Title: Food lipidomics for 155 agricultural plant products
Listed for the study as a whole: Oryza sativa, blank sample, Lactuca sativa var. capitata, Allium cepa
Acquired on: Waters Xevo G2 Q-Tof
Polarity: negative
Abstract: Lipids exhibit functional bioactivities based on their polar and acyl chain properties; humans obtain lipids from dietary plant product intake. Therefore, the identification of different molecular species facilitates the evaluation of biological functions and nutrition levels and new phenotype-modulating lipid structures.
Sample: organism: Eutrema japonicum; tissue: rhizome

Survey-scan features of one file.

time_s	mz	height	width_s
512	694.462	1.3e2	2
513	195.813	5.9e2	2
513	150.068	1.5e2	2
513	300.204	2.5e2	1
513	106.042	1.9e2	2
514	187.944	3.6e2	2
514	691.432	2.6e2	5
515	322.716	3.7e2	5
515	257.821	3.6e2	3
515	121.042	2.7e2	2
515	697.507	1.6e2	3
516	195.811	4.7e2	3
516	691.441	2.1e2	3
516	693.460	3.7e2	2
516	101.935	2.0e2	2
516	670.451	1.8e2	1
517	125.037	1.6e2	2
517	669.458	3.6e2	3
517	146.969	5.5e2	2
517	197.811	3.9e2	2
517	142.884	2.8e2	1
517	162.842	1.8e2	4
517	200.859	1.4e2	2
517	151.049	1.3e2	3
518	159.976	4.1e2	2
518	199.810	1.8e2	2
518	123.055	1.4e2	3
518	116.027	2.1e2	2
518	137.023	1.7e2	2
518	241.108	1.3e2	2
518	195.811	3.6e2	2
518	692.435	3.2e2	2
518	107.024	1.9e2	2
518	694.464	1.8e2	1
519	257.818	2.4e2	1
520	300.209	1.8e2	3
520	671.469	3.5e2	3
520	694.449	1.9e2	4
521	144.882	4.0e2	5
521	670.458	2.0e2	2
521	162.838	3.9e2	1
521	693.454	3.7e2	5
521	182.831	2.7e2	2
521	160.844	1.4e2	2
521	322.721	3.0e2	2
521	324.721	1.2e2	3
522	124.050	1.6e2	3
522	142.882	2.9e2	4
522	146.963	2.7e2	2
522	300.204	1.5e2	2
522	692.434	1.4e2	1
522	158.978	5.9e2	2
522	324.710	2.1e2	1
523	320.728	2.1e2	2
523	286.756	1.5e2	1
523	106.040	1.6e2	3
523	161.915	1.2e2	1
523	221.845	3.3e2	3
523	243.901	2.3e2	2
523	195.812	4.5e2	3
523	196.892	2.1e2	2
524	219.847	4.7e2	5
524	146.965	3.2e2	1
524	255.822	2.5e2	3
524	123.056	2.0e2	1
524	162.893	2.9e2	1
524	322.711	2.1e2	4
524	136.051	1.8e2	3
524	187.943	1.7e2	4
524	219.842	4.9e2	1
525	182.841	3.3e2	1
525	320.716	3.1e2	3
525	189.860	2.3e2	4
525	144.884	3.6e2	2
526	758.477	3.5e2	2
526	101.934	3.9e2	1
526	142.886	2.8e2	1
526	692.431	1.7e2	3
526	756.444	1.5e2	1
526	146.962	2.0e2	2
526	148.055	1.8e2	1
527	107.025	2.9e2	2
527	322.717	3.6e2	4
527	691.434	2.2e2	3
527	119.025	1.3e2	2
527	121.036	2.4e2	2
527	130.037	1.8e2	2
528	693.469	3.0e2	3
528	320.715	2.4e2	1
528	226.900	2.1e2	2
528	322.709	1.8e2	1
528	671.463	2.7e2	2
528	142.881	1.9e2	3
529	695.474	4.9e2	3
529	219.845	4.4e2	2
529	144.879	3.9e2	4
529	669.451	3.1e2	3
529	187.944	3.2e2	1
529	142.884	2.4e2	4
529	136.053	2.0e2	3
529	691.444	1.8e2	2
529	116.927	1.4e2	2
529	189.862	1.4e2	2
530	693.458	3.3e2	5
530	148.051	1.4e2	3
530	324.713	1.3e2	3
530	146.968	5.2e2	4
530	123.054	1.6e2	3
530	197.811	4.8e2	2
531	695.461	4.6e2	2
531	106.039	2.3e2	3
531	134.034	3.1e2	2
531	322.721	2.5e2	4
531	101.936	2.1e2	2
531	157.929	1.5e2	1
532	697.498	2.3e2	3
532	671.458	3.8e2	3
532	159.975	2.1e2	1
532	182.838	2.6e2	3
532	669.456	3.8e2	1
532	320.715	2.8e2	2
532	257.823	2.1e2	4
532	696.468	1.9e2	3
533	221.843	3.4e2	3
533	162.842	1.7e2	4
533	670.448	1.6e2	2
533	144.880	4.2e2	7
534	693.448	4.8e2	2
534	428.628	2.2e2	2
534	320.724	3.5e2	3
534	107.024	2.3e2	3
534	187.940	1.7e2	2
534	696.484	3.8e2	2
535	669.447	3.1e2	2
535	160.892	2.6e2	3
535	139.007	1.7e2	2
535	670.461	1.5e2	2
535	142.884	3.6e2	2
535	197.807	5.4e2	2
535	243.899	2.4e2	2
535	754.425	2.2e2	2
535	755.443	1.5e2	2
535	219.851	4.4e2	2
535	195.810	4.2e2	2
535	671.464	3.7e2	4
535	669.460	3.4e2	3
535	319.222	2.0e2	3
536	255.818	2.3e2	2
536	101.930	1.4e2	2
536	146.967	4.5e2	2
536	109.044	2.8e2	3
536	124.051	1.4e2	2
536	226.900	1.2e2	1
536	257.820	2.4e2	2
536	430.633	1.8e2	2
537	320.712	5.6e2	1
537	185.912	2.5e2	2
537	754.433	1.3e2	2
537	197.810	3.6e2	3
537	137.032	1.8e2	4
537	138.020	1.7e2	3
538	693.457	4.5e2	3
538	144.884	3.5e2	2
538	146.963	2.7e2	2
538	243.950	1.9e2	2
538	164.836	1.6e2	1
538	158.941	2.4e2	1
538	696.486	1.3e2	2
539	218.876	1.6e2	2
539	113.000	2.6e2	2
539	732.449	2.2e2	2
539	257.816	2.1e2	1
539	139.006	2.0e2	1
539	669.452	4.5e2	2
539	195.812	3.6e2	1
540	197.806	3.1e2	1
540	692.442	1.6e2	3
540	286.752	1.6e2	1
540	245.948	1.4e2	2
541	691.435	3.8e2	1
541	219.848	4.8e2	1
541	119.947	2.8e2	1
541	138.020	1.6e2	1
541	320.716	3.4e2	2
541	136.050	2.6e2	1
541	377.277	1.3e2	2
541	159.978	2.2e2	2
542	146.963	3.9e2	3
542	261.895	1.3e2	2
542	300.209	2.8e2	3
542	243.903	2.0e2	4
542	127.053	1.7e2	2
542	322.716	5.2e2	2
542	137.008	1.5e2	3
542	164.840	1.4e2	2
542	669.453	3.3e2	1
543	195.816	4.0e2	3
543	672.465	3.7e2	2
543	319.234	1.4e2	2
543	119.949	1.2e2	5
543	221.845	2.3e2	2
543	243.950	1.6e2	2
543	109.038	5.2e2	1
543	197.806	3.1e2	4
544	106.040	2.2e2	3
544	187.941	2.7e2	2
544	159.979	1.8e2	2
544	671.481	3.1e2	3
544	148.051	1.9e2	4
545	146.965	5.3e2	2
545	197.810	3.5e2	3
545	182.839	1.5e2	2
545	695.469	4.8e2	4
545	110.045	1.9e2	2
545	109.041	5.6e2	6
545	137.035	3.2e2	1
545	123.057	1.4e2	2
546	693.450	4.8e2	3
546	146.880	1.7e2	3
546	124.051	2.2e2	1
547	695.474	4.8e2	1
547	697.479	2.2e2	2
547	101.934	1.7e2	2
547	187.940	1.3e2	2
547	199.807	2.5e2	1
548	221.840	2.6e2	2
548	322.716	2.4e2	1
548	197.805	4.0e2	2
548	324.713	2.0e2	3
548	115.919	1.5e2	2
548	693.454	2.1e2	5
548	136.051	1.4e2	2
549	300.205	3.0e2	3
549	148.049	1.7e2	2
549	197.810	4.3e2	3
549	157.931	1.3e2	4
551	318.719	3.0e2	1
551	110.045	1.8e2	2
551	130.039	1.4e2	2
551	167.881	1.6e2	2
552	197.808	2.8e2	2
552	122.035	1.2e2	2
552	219.845	4.3e2	5
552	324.711	2.6e2	2
553	243.898	3.6e2	5
553	428.626	1.5e2	4
553	134.038	1.3e2	2
553	695.464	4.4e2	2
553	672.468	3.2e2	2
553	189.859	1.3e2	2
553	137.027	1.2e2	2
554	670.457	1.7e2	1
554	669.441	5.4e2	4
554	144.884	4.2e2	2
554	195.813	3.6e2	2
554	142.882	2.3e2	3
554	691.429	2.2e2	2
554	119.946	1.7e2	1
555	300.206	2.8e2	2
555	696.463	1.5e2	1
555	197.809	4.7e2	1
555	697.474	2.4e2	3
555	130.041	2.3e2	2
556	138.027	2.0e2	2
556	137.031	1.6e2	2
556	162.893	1.3e2	3
556	158.893	1.3e2	2
556	693.452	3.0e2	3
556	106.041	2.4e2	2
556	146.970	2.3e2	2
556	120.059	1.4e2	2
556	219.848	2.4e2	3
556	318.722	1.7e2	4
557	138.019	3.6e2	1
557	695.468	3.8e2	4
557	187.943	2.7e2	3
557	195.811	4.5e2	7
557	146.965	3.3e2	2
557	101.932	2.1e2	4
557	755.436	1.5e2	1
557	255.820	2.3e2	5
558	201.956	1.4e2	1
558	485.288	1.5e2	2
558	221.840	2.3e2	1
558	669.450	2.3e2	1
559	344.189	2.7e2	1
559	148.052	1.9e2	2
559	134.037	1.2e2	1
559	693.443	2.6e2	2
559	672.494	1.3e2	1
560	139.006	2.0e2	3
560	197.811	4.1e2	5
560	322.714	3.7e2	4
560	142.883	2.9e2	2
560	324.717	2.1e2	3
561	136.054	3.2e2	2
561	672.468	2.2e2	1
561	160.894	3.0e2	2
561	221.846	1.9e2	3
561	119.948	1.2e2	2
561	322.710	3.0e2	2
561	162.895	2.6e2	2
562	137.032	3.7e2	1
562	320.716	3.4e2	5
562	121.040	1.8e2	2
562	162.839	1.9e2	1
562	127.052	1.4e2	2
562	182.832	1.9e2	2
563	695.463	5.4e2	4
563	144.882	5.2e2	1
563	219.844	3.6e2	2
563	288.758	3.2e2	2
563	124.048	1.5e2	2
563	695.474	4.4e2	3
563	221.840	2.4e2	3
563	107.026	1.5e2	4
564	146.964	3.4e2	3
564	195.809	3.6e2	2
564	693.452	3.1e2	7
564	122.030	2.3e2	1
565	191.857	1.5e2	2
565	697.487	1.5e2	2
565	136.050	1.3e2	2
566	691.439	4.5e2	1
566	101.933	1.6e2	2
566	319.231	2.3e2	3
566	187.945	1.9e2	2
566	216.882	2.6e2	1
567	669.459	3.7e2	3
567	157.930	2.0e2	2
567	148.053	1.9e2	1
567	144.878	2.5e2	2
567	694.459	1.6e2	2
568	124.052	1.3e2	4
568	221.847	3.5e2	2
568	255.824	1.9e2	3
568	121.034	1.4e2	3
568	106.041	2.0e2	3
569	243.956	2.2e2	2
569	116.928	1.5e2	2
569	197.810	3.7e2	3
569	318.723	1.3e2	2
569	148.049	1.3e2	4
570	146.967	4.0e2	1
570	671.459	3.4e2	3
570	169.875	2.0e2	1
571	221.842	3.8e2	2
571	123.054	1.6e2	3
571	136.053	1.3e2	3
571	107.021	1.8e2	2
572	299.208	5.1e2	1
572	187.941	3.5e2	3
572	142.884	3.1e2	4
572	257.816	2.1e2	2
572	255.822	1.6e2	2
572	324.715	1.4e2	4
573	322.714	3.7e2	4
573	221.837	1.9e2	2
573	696.477	1.9e2	3
573	231.937	2.2e2	4
573	138.016	1.4e2	2
573	106.043	1.2e2	3
574	144.882	3.3e2	7
574	121.043	1.7e2	2
574	148.054	1.6e2	2
574	219.846	4.6e2	3
574	691.440	3.5e2	2
574	146.965	3.0e2	3
574	257.822	2.0e2	3
574	669.448	2.9e2	3
574	137.035	1.3e2	1
574	697.487	1.9e2	3
575	199.807	2.5e2	2
575	670.461	1.3e2	3
575	696.457	2.5e2	2
575	756.460	1.2e2	1
576	221.845	2.3e2	3
576	159.978	2.5e2	4
576	151.051	1.2e2	2
576	142.887	2.3e2	1
576	320.714	1.8e2	2
576	987.875	1.4e2	2
577	696.475	2.0e2	2
577	106.040	1.4e2	1
577	671.467	4.0e2	4
577	199.805	2.3e2	2
577	162.841	1.5e2	2
577	197.808	3.8e2	2
578	160.846	1.4e2	1
578	139.005	1.4e2	1
578	324.717	1.2e2	1
578	219.846	3.4e2	5
578	255.821	1.3e2	3
578	693.451	2.4e2	2
578	134.034	2.4e2	2
578	293.177	1.6e2	2
578	182.838	1.3e2	3
579	987.857	4.2e2	1
579	106.043	1.8e2	1
579	148.053	1.4e2	3
